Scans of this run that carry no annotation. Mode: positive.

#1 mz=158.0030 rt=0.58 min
78.997 14
84.960 3
88.952 2
97.008 38
106.992 61
111.968 11
116.962 3
123.955 3
125.003 100
128.019 2
129.979 3
134.972 2
148.018 2
158.003 3

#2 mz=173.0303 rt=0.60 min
80.993 1
84.960 1
97.008 2
99.003 9
104.009 3
109.959 1
122.019 56
131.951 1
132.004 21
145.035 1
149.962 2
150.014 100
167.972 1
173.030 3

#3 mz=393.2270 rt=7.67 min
93.070 9
95.049 10
95.086 10
99.044 16
107.086 10
109.065 14
111.081 10
123.081 11
135.080 10
149.096 10
153.091 8
165.091 12
183.102 13
393.225 100

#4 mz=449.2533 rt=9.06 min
93.070 8
95.049 7
95.086 6
99.044 12
107.086 7
109.065 11
111.081 6
123.081 8
133.101 6
135.080 8
145.101 7
165.091 9
183.101 8
449.249 100

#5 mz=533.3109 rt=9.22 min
85.065 7
93.070 7
95.049 8
99.044 12
107.086 8
109.065 12
111.080 6
119.086 7
123.080 8
135.080 7
149.096 6
165.091 7
183.102 6
533.315 100

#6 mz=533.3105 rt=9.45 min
93.070 9
95.049 9
95.086 7
99.044 14
107.086 10
109.065 15
123.081 12
133.101 7
135.081 10
145.101 8
149.096 9
165.091 12
183.102 9
533.313 100

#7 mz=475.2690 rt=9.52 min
85.065 8
93.070 10
95.049 9
95.086 8
99.044 13
107.086 8
109.065 14
111.080 9
123.081 8
133.101 8
135.081 9
149.096 7
165.091 8
475.265 100

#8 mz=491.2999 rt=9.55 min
93.070 9
95.049 9
95.086 9
99.044 14
107.086 10
109.065 12
123.080 10
125.096 8
133.101 8
135.081 10
149.096 8
165.091 9
455.239 8
491.296 100

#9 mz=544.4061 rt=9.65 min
85.065 60
89.060 62
93.070 64
95.049 69
95.086 58
99.044 100
107.086 59
109.065 75
111.081 76
123.080 53
153.091 51
165.091 62
167.107 58
183.102 63

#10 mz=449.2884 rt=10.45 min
85.065 7
93.070 9
95.086 8
99.044 8
107.086 9
109.065 12
111.081 9
121.101 8
123.081 9
125.096 8
133.101 7
135.080 7
149.096 8
449.291 100

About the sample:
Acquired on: Q Exactive
Sample: run type: blank
Dataset: DOM - Patagonia Fjord
